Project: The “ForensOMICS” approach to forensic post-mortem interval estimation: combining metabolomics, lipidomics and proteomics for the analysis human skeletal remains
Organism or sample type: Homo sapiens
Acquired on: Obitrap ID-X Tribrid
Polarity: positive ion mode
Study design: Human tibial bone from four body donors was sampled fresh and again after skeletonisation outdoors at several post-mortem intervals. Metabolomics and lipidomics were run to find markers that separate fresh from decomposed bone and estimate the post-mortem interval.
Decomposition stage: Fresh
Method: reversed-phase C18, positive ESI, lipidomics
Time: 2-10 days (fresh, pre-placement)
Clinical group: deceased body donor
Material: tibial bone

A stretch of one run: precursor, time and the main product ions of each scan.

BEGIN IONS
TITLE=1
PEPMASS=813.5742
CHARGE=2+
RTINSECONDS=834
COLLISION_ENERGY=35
135.344 97
141.927 149
146.138 121
149.076 118
173.454 376
173.463 999
177.112 756
181.648 137
185.518 128
221.139 456
269.994 161
296.970 173
304.716 142
340.090 157
351.121 143
353.218 157
367.354 162
385.369 191
425.511 160
431.574 150
483.995 170
599.183 142
747.811 146
751.514 175
970.881 163
1025.669 187
1212.864 217
END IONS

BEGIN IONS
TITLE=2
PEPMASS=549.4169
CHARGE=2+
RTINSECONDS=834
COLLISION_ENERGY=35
117.091 63
121.940 73
132.527 59
133.086 999
134.090 66
135.359 62
135.639 74
136.107 63
139.760 74
147.248 66
149.059 68
165.496 87
173.458 808
177.112 463
189.693 72
192.607 72
192.811 76
199.126 259
201.832 76
210.847 80
216.817 79
221.139 331
221.640 102
264.879 108
309.191 79
346.367 84
347.282 84
353.219 107
406.250 94
540.902 104
591.357 130
634.641 87
652.412 95
696.435 99
891.077 90
1004.392 102
END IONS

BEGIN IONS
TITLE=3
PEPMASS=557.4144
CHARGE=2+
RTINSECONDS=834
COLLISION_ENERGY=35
117.091 93
118.609 79
119.053 73
126.371 77
133.086 999
147.332 126
147.341 163
147.351 221
147.361 373
147.371 171
147.380 96
159.331 88
172.633 113
173.457 714
173.466 134
175.097 106
176.980 100
177.112 472
199.126 158
221.139 171
226.708 114
239.430 112
313.311 142
344.505 130
357.338 116
428.265 149
654.123 120
END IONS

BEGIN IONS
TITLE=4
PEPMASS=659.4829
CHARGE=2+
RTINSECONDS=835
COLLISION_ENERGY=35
117.091 239
133.086 999
134.090 62
160.981 53
173.457 534
173.466 95
175.096 122
177.112 526
186.543 52
193.736 58
199.126 77
206.127 51
221.139 364
234.014 57
243.152 73
283.177 114
285.789 58
295.637 64
297.316 73
327.202 77
333.168 67
341.344 69
342.244 61
344.602 53
344.649 65
362.054 68
370.165 65
385.369 118
402.279 62
493.247 60
605.821 65
1027.710 65
1036.776 74
1037.774 80
1081.804 90
1128.594 68
END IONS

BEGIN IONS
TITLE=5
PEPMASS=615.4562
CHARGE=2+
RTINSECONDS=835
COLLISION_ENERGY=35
117.091 160
124.081 118
131.070 113
133.086 999
134.089 86
173.455 368
173.465 204
177.112 533
178.116 78
199.125 263
221.139 348
221.641 84
239.150 82
243.152 111
265.165 102
309.192 77
341.342 150
353.219 94
385.370 78
472.288 90
472.792 69
503.308 66
598.459 78
607.441 129
635.386 72
679.412 81
696.436 121
740.465 82
767.462 73
784.492 140
811.485 94
828.520 85
992.748 105
993.748 111
1037.776 108
1080.800 67
END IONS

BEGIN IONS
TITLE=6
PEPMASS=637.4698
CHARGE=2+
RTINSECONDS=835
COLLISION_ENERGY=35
117.091 167
131.070 51
133.086 999
161.118 55
173.454 265
173.464 311
177.112 450
199.125 106
220.031 45
221.139 236
243.152 61
251.665 75
276.414 52
283.176 51
294.909 46
295.972 49
309.192 78
336.592 48
341.343 138
353.219 65
385.367 85
446.372 54
502.814 83
556.672 48
629.457 98
740.465 56
784.490 116
828.518 60
856.598 48
872.540 52
916.574 65
917.568 57
949.732 78
1036.773 62
1037.783 71
1081.803 56
END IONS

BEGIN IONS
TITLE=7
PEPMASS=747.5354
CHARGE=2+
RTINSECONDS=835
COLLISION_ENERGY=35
131.070 77
133.086 999
147.356 148
147.366 70
147.376 57
173.454 82
173.463 239
177.112 576
199.126 128
221.139 284
221.640 71
229.653 60
243.152 85
265.165 101
283.175 78
297.315 55
309.191 68
341.343 140
342.345 67
353.218 98
355.792 63
385.370 102
386.373 55
739.527 88
828.516 60
872.541 86
1005.626 74
1048.641 84
1081.802 73
1124.830 68
1125.838 72
1169.853 83
1212.875 59
1213.880 76
1256.897 62
1301.929 59
END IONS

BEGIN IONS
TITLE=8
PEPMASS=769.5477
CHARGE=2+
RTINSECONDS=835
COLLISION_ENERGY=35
133.086 999
143.198 64
143.723 66
145.154 65
153.043 67
154.492 66
155.098 73
173.453 164
173.462 766
175.097 120
177.112 610
188.506 74
207.909 80
216.439 88
221.139 203
229.652 106
230.529 72
258.803 80
260.339 72
279.404 85
283.175 132
302.083 86
323.335 90
341.342 255
385.369 166
434.471 93
522.464 81
769.547 259
775.982 90
828.510 118
1093.788 95
1168.851 107
1169.853 140
1257.899 131
1340.714 114
1506.636 104
END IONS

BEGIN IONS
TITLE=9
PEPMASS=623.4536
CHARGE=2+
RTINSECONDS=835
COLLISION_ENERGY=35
116.244 57
117.091 142
122.411 81
124.081 77
127.344 56
129.781 65
130.811 57
133.086 999
136.422 61
156.456 63
173.454 232
173.463 633
177.112 367
190.288 77
192.312 68
199.126 106
213.115 72
221.139 210
313.311 143
357.338 111
END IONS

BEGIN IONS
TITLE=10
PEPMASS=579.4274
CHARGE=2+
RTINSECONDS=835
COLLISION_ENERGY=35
108.223 86
112.629 84
112.723 98
114.236 90
117.091 164
121.702 88
127.825 92
129.554 111
133.086 999
134.089 106
136.848 97
137.476 112
139.538 98
154.879 119
163.136 112
173.454 482
173.464 629
177.113 395
219.679 125
221.138 139
226.251 162
235.903 146
436.219 146
481.413 165
571.414 185
696.440 170
714.083 160
785.491 154
1037.467 158
1061.897 143
1124.374 158
END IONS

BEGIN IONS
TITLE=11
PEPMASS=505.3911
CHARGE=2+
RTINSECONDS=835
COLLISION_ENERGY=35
102.067 46
117.091 95
122.444 47
131.071 58
133.086 999
147.332 49
147.342 74
147.352 108
147.362 170
147.372 62
147.382 72
155.100 60
173.456 233
173.465 129
175.097 70
177.112 496
199.126 169
221.139 213
243.152 75
265.166 69
318.197 64
339.339 52
341.343 95
362.224 212
362.725 120
371.229 64
384.069 52
442.445 56
459.282 126
503.308 163
547.334 154
591.360 64
635.384 86
648.966 60
822.701 60
860.667 66
END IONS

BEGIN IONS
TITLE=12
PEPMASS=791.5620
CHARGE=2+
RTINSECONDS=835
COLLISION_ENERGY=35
133.086 999
161.117 53
173.461 727
177.112 464
185.865 52
189.508 63
199.126 104
199.177 60
220.174 55
221.139 251
285.730 67
297.315 97
341.343 147
353.217 97
388.384 70
429.610 69
657.408 75
783.049 90
783.552 150
791.569 226
793.787 76
917.570 93
985.181 67
1048.647 83
1213.881 113
1254.260 74
1300.921 96
1301.921 104
1345.953 82
1373.261 68
END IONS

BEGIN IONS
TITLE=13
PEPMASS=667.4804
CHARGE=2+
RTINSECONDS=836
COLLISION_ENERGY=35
131.071 56
133.086 999
134.090 84
173.453 118
173.462 591
175.097 80
177.112 558
199.126 203
221.139 253
222.934 47
229.652 103
237.645 65
243.152 120
254.231 56
265.164 77
283.083 57
283.176 64
309.190 71
313.311 209
347.591 60
353.219 74
359.330 58
397.247 72
536.120 70
570.320 58
667.477 121
679.412 80
811.485 94
828.515 117
855.513 63
867.455 60
1005.611 77
1052.768 102
1096.800 71
1097.799 66
1184.843 78
END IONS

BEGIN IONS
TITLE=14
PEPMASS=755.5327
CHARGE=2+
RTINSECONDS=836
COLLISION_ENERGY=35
131.070 68
133.086 999
133.922 49
146.094 51
166.481 57
173.456 410
173.465 233
175.096 68
177.112 425
189.602 56
199.125 123
219.124 63
221.139 281
250.571 67
250.684 61
251.665 63
265.165 119
273.969 55
282.045 52
284.491 57
309.191 97
313.311 197
353.218 113
357.338 165
450.451 61
598.064 80
652.644 65
747.019 117
747.517 148
755.533 291
916.562 77
917.575 77
955.300 70
1092.682 72
1272.900 115
1316.921 94
END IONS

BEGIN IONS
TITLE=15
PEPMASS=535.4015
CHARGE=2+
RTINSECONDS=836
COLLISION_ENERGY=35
102.068 58
111.117 47
117.091 136
124.081 48
131.070 63
133.086 999
134.089 53
173.462 319
175.097 48
177.112 473
199.126 238
221.139 349
243.152 89
251.664 43
265.165 105
283.176 86
299.062 42
313.311 82
353.220 53
406.250 63
406.753 50
414.764 47
506.352 42
547.335 88
591.359 103
635.385 131
652.416 55
662.797 46
679.414 86
696.429 42
723.440 71
724.445 49
740.467 97
815.620 44
832.644 55
876.659 74
END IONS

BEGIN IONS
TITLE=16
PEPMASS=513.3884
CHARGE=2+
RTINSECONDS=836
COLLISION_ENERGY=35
102.068 61
117.091 66
131.070 62
133.086 999
134.089 76
147.347 65
147.358 115
147.368 82
147.378 49
173.460 295
177.112 502
199.125 154
207.639 49
221.139 350
243.152 84
283.176 121
309.192 83
313.311 89
327.202 169
328.205 178
357.338 60
384.237 194
481.479 49
496.395 66
503.309 82
504.876 69
547.333 137
591.359 111
592.358 52
635.386 104
636.390 51
652.415 64
696.436 77
757.720 47
777.646 53
876.658 75
END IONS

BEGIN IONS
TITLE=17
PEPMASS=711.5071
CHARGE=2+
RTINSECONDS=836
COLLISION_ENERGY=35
131.070 60
133.086 999
156.456 43
173.456 484
173.466 174
177.112 513
199.126 119
221.139 367
229.652 58
243.152 83
251.666 68
265.165 119
280.220 50
283.175 97
309.191 74
313.311 142
348.107 54
353.218 133
357.337 103
367.006 50
382.823 46
397.246 62
444.103 56
702.991 104
703.494 94
711.506 196
872.537 62
873.541 59
960.603 96
1004.626 71
1048.648 62
1049.654 59
1096.798 73
1097.790 68
1140.821 80
1184.851 81
END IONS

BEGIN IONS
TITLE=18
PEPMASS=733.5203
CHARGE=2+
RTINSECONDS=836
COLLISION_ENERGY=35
131.070 58
133.086 999
161.117 66
173.455 291
173.465 208
175.096 70
177.112 592
199.126 114
221.138 287
221.640 54
223.154 39
243.152 73
265.165 61
283.177 51
309.191 98
313.310 172
340.995 43
353.219 94
357.337 152
725.005 56
725.506 60
899.535 48
916.567 59
943.577 54
960.591 108
1004.627 72
1048.648 63
1049.652 53
1052.765 72
1053.774 50
1110.026 45
1141.813 62
1184.837 63
1185.841 88
1229.877 61
1396.723 51
END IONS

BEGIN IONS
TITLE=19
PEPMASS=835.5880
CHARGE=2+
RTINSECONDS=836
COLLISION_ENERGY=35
173.456 999
173.465 448
177.112 556
178.115 111
180.087 122
193.138 122
199.126 136
220.926 128
221.139 410
221.641 139
248.929 145
270.051 127
272.927 145
288.729 138
341.342 240
346.020 155
385.370 158
388.659 135
427.839 137
587.964 162
679.476 143
778.623 162
827.581 211
913.657 165
END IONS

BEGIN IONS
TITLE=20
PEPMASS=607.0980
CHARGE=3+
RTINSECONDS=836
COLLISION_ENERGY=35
168.107 109
170.879 116
173.453 180
173.462 940
174.325 107
175.392 109
177.112 999
199.126 261
221.139 668
232.591 110
233.346 141
239.150 129
243.152 152
280.738 113
283.176 295
341.341 179
374.591 127
385.369 116
END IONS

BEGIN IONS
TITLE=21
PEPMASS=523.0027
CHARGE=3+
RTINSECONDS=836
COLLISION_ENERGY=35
131.070 90
133.086 999
142.424 53
147.332 66
147.341 90
147.351 125
147.361 220
147.371 89
147.380 67
147.930 52
148.525 49
155.099 82
173.454 211
173.464 239
177.112 634
199.126 226
201.172 66
207.657 55
221.139 331
229.650 63
243.152 139
247.462 61
265.166 111
273.930 61
283.176 118
287.373 66
304.265 67
311.212 65
326.977 63
353.217 88
363.837 71
767.463 84
828.517 95
943.273 75
1272.340 76
1482.904 74
END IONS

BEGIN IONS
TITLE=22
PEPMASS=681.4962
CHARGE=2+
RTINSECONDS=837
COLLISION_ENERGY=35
131.070 95
133.086 999
173.461 512
175.097 95
177.112 541
199.126 110
221.139 322
221.641 58
229.652 63
243.151 56
265.165 90
327.202 61
341.342 166
353.218 81
385.370 58
397.244 89
496.269 112
547.338 63
608.393 91
664.458 182
672.985 86
673.483 107
681.495 162
784.492 59
828.520 97
872.543 119
960.596 78
992.747 77
1005.628 59
1036.773 99
1037.779 66
1080.794 68
1124.828 105
1125.838 56
1168.853 97
1169.860 75
END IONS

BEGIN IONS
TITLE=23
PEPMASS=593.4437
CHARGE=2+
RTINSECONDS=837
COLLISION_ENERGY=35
117.091 165
124.081 63
131.070 99
133.086 999
173.456 526
173.466 142
177.112 595
199.126 206
221.139 194
251.665 78
265.165 86
309.192 97
316.158 67
341.342 97
385.369 154
441.269 62
450.276 78
450.779 78
453.267 62
458.791 67
564.156 75
584.931 78
585.432 87
635.388 71
679.412 92
696.435 102
714.424 62
723.441 78
740.474 68
767.464 89
811.490 79
828.518 92
948.721 71
993.733 80
1089.627 68
1168.437 80
END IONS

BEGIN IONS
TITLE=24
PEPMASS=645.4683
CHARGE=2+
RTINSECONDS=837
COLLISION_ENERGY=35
117.091 109
131.070 88
133.086 999
137.862 29
142.272 31
155.099 33
161.117 40
173.453 77
173.462 406
177.112 457
191.435 36
199.126 82
221.139 238
243.152 82
259.983 41
260.879 38
265.164 67
283.176 68
291.978 36
313.311 85
314.315 41
353.218 86
357.337 79
475.705 37
493.845 43
502.370 46
552.115 37
741.462 40
767.467 46
811.491 60
872.549 82
916.573 94
1008.741 99
1009.739 60
1053.766 47
1264.124 45
END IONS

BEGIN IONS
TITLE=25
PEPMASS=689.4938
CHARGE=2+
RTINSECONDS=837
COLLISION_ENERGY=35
131.070 88
133.086 999
134.089 72
155.099 61
173.454 197
173.464 232
177.112 528
199.125 117
199.627 60
221.139 344
221.640 58
243.152 54
265.164 91
283.176 120
309.191 75
313.311 167
353.218 61
357.337 119
397.243 61
568.852 56
680.980 122
681.482 148
828.514 81
872.539 89
873.545 76
916.570 106
960.595 94
964.718 82
1004.618 57
1048.651 56
1052.768 128
1097.798 70
1140.820 81
1141.828 74
1185.850 72
1229.874 64
END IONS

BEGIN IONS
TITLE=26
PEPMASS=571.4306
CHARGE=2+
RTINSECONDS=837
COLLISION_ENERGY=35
117.091 65
131.070 103
133.086 999
134.089 81
147.338 55
147.348 88
147.358 193
147.367 92
147.377 71
173.459 385
177.112 469
199.126 135
221.139 223
265.166 66
283.176 61
297.318 56
309.428 65
316.067 60
341.342 96
371.230 83
372.233 107
385.369 61
428.263 132
428.765 65
447.404 61
482.603 56
547.333 76
591.361 102
635.388 67
652.410 57
679.412 86
696.437 118
711.554 57
723.443 64
948.726 58
1086.194 60
END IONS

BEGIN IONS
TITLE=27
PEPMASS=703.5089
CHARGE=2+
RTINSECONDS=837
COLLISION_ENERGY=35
131.070 74
133.086 999
134.089 65
173.454 304
173.464 339
175.097 82
177.112 531
199.126 149
200.199 68
207.639 83
221.139 389
221.640 99
265.165 112
283.176 78
309.192 105
341.342 205
353.218 104
385.368 123
635.383 69
694.995 154
695.498 112
703.509 155
740.464 90
784.490 74
828.521 94
875.540 65
899.549 85
960.595 100
993.745 72
1004.620 87
1036.774 63
1080.809 81
1081.802 109
1124.827 118
1168.850 112
1169.858 87
END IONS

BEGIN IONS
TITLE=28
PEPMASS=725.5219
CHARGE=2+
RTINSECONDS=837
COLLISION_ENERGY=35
124.450 46
131.071 112
133.086 999
133.457 53
137.323 55
151.912 54
172.636 66
173.455 543
173.465 366
177.113 415
199.126 147
212.962 63
221.139 206
283.175 97
309.193 79
341.342 103
342.099 70
349.712 91
371.230 78
385.369 78
416.863 67
539.037 80
573.779 86
725.522 148
875.482 80
916.574 78
1213.876 107
END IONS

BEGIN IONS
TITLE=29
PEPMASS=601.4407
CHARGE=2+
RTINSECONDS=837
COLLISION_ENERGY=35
117.091 123
133.086 999
147.309 54
147.337 62
147.346 104
147.356 210
147.367 130
147.376 82
161.251 56
173.459 449
177.112 579
193.196 54
194.450 57
221.139 301
243.152 78
260.373 61
265.165 104
269.527 56
290.187 66
309.191 63
313.311 126
326.624 60
353.218 124
357.337 85
415.256 79
416.258 102
558.824 73
593.432 97
596.086 61
679.412 87
720.444 79
739.516 71
740.468 71
828.510 69
882.963 67
964.720 107
END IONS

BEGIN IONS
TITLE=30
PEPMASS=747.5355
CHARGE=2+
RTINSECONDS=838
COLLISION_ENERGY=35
131.071 85
133.086 999
134.990 77
136.565 73
153.599 69
153.793 87
157.879 90
158.501 97
173.455 574
173.465 534
175.097 149
177.112 700
208.844 86
221.139 289
223.154 88
238.989 88
243.152 205
297.316 105
309.192 188
341.343 335
385.370 185
390.475 110
397.244 143
433.739 97
641.124 118
739.020 162
747.534 258
1149.259 118
END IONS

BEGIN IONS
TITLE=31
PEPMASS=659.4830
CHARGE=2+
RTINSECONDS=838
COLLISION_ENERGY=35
117.091 101
133.086 999
134.090 62
135.314 52
135.578 60
150.777 62
164.105 55
173.456 547
173.466 215
177.112 710
190.323 57
195.193 64
199.125 127
200.596 64
221.139 234
239.149 63
273.679 75
283.175 69
309.191 96
311.203 72
341.140 70
341.343 138
353.219 79
384.254 68
450.703 64
516.308 69
627.973 71
732.548 73
767.468 97
784.488 123
828.513 122
867.584 72
916.570 99
992.749 99
1036.774 90
1081.813 91
END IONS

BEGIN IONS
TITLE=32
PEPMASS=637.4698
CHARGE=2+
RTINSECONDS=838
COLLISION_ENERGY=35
116.686 60
117.091 181
133.086 999
135.255 53
136.272 59
155.250 55
160.964 57
161.117 73
173.454 335
173.464 498
176.932 65
177.112 487
190.663 72
199.125 163
216.914 68
221.139 278
236.873 68
241.500 68
243.152 149
265.164 79
309.192 122
341.343 130
353.219 152
379.698 90
447.720 91
541.338 84
629.460 181
740.459 104
767.458 89
784.491 88
828.523 89
992.747 113
1023.870 83
1036.781 110
1080.802 121
1081.806 93
END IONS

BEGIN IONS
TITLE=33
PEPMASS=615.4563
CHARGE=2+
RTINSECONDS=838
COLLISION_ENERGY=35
112.304 61
117.091 185
133.086 999
143.088 91
147.329 78
147.339 67
147.347 160
147.358 349
147.368 156
147.378 95
147.395 82
147.453 84
149.492 71
153.615 77
159.792 74
173.460 760
177.112 399
185.367 100
208.656 86
221.139 298
273.622 111
288.104 101
371.227 103
429.579 102
470.544 105
510.919 106
555.987 100
598.462 131
611.083 116
638.624 106
831.589 111
914.608 117
1193.089 127
END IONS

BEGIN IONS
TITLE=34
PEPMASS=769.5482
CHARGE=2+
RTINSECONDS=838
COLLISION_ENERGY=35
131.070 55
133.086 999
173.461 530
175.097 63
177.112 608
199.125 70
207.638 69
221.139 267
262.934 55
283.176 91
309.192 62
341.343 118
342.347 77
353.218 102
355.794 61
385.369 138
397.244 91
761.034 64
761.534 167
769.549 192
828.518 65
916.563 55
917.575 60
1004.629 102
1048.649 66
1081.808 69
1092.673 69
1093.668 86
1130.795 57
1136.702 81
1137.706 61
1169.857 83
1212.874 68
1213.878 94
1256.909 147
1360.949 60
END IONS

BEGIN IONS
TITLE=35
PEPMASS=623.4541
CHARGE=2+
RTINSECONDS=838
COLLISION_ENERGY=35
114.667 51
117.091 151
131.070 108
133.086 999
148.237 63
152.747 60
159.102 70
159.512 82
173.452 151
173.462 756
177.112 462
189.524 66
195.405 70
221.139 178
265.167 126
309.191 89
334.201 81
340.592 92
397.247 85
679.418 95
767.463 95
823.969 88
1187.144 82
END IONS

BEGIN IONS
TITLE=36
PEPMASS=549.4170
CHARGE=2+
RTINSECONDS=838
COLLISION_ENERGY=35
109.337 48
109.477 57
117.091 103
124.081 69
133.086 999
134.090 81
136.485 67
147.334 97
147.346 150
147.355 273
147.364 139
147.374 142
147.385 78
155.100 103
173.454 228
173.464 399
175.097 75
177.112 539
183.063 73
188.387 85
199.126 176
221.139 334
225.068 91
301.030 77
315.629 89
341.343 174
406.251 153
418.858 96
503.306 141
547.334 139
591.360 143
635.385 139
668.831 125
782.054 100
END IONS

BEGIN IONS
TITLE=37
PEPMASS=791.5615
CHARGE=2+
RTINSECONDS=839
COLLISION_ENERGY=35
133.086 999
134.089 80
155.100 54
161.118 51
173.457 545
175.097 67
177.112 594
199.125 136
205.195 39
221.139 268
251.665 76
283.176 55
297.314 51
309.191 140
327.202 51
340.188 46
341.342 190
342.347 58
353.218 85
385.370 130
397.245 73
398.644 46
429.800 51
533.739 47
783.553 115
791.556 91
987.588 57
1092.674 69
1137.697 65
1169.862 69
1212.880 70
1213.879 59
1256.903 72
1301.932 84
1345.956 79
1389.983 61
END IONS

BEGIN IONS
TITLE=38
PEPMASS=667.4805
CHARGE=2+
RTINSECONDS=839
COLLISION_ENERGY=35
133.086 999
155.099 85
173.453 149
173.463 497
175.097 51
177.112 483
196.792 46
199.125 138
221.139 201
221.641 85
265.166 74
290.253 46
304.023 48
313.311 172
353.219 52
357.338 114
393.579 56
467.916 47
541.501 47
658.967 83
659.467 90
667.480 87
696.443 47
784.490 94
785.497 54
811.491 57
828.519 87
829.517 62
856.530 82
872.542 68
916.565 55
1005.626 53
1008.743 62
1052.766 85
1096.796 64
1097.795 66
END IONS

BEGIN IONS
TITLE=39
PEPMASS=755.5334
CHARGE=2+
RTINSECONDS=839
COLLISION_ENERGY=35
131.070 74
133.086 999
134.090 43
173.456 391
173.466 127
175.096 51
177.112 508
199.126 159
221.139 312
243.152 74
265.165 99
283.176 78
309.191 54
313.311 165
327.203 46
353.218 61
357.338 82
371.230 42
441.271 60
572.483 40
586.586 41
637.342 41
742.072 41
747.018 90
747.521 75
755.533 256
944.577 51
960.604 54
1048.655 48
1053.771 53
1092.677 55
1184.844 88
1228.871 69
1229.878 91
1272.904 54
1316.930 73
END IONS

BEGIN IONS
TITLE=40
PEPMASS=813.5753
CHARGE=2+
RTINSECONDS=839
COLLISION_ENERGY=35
146.280 92
146.318 88
155.100 123
161.117 104
164.761 95
167.264 95
173.458 999
175.097 124
177.112 862
177.898 87
181.280 100
197.175 108
199.125 121
205.690 112
207.639 151
221.139 613
229.652 143
230.312 111
239.149 112
309.190 249
341.343 257
353.218 125
385.370 211
386.370 102
386.874 127
399.822 94
420.653 101
488.514 111
805.215 109
805.564 258
813.574 407
1004.620 127
1048.645 136
1080.798 107
1136.697 159
1181.730 144
END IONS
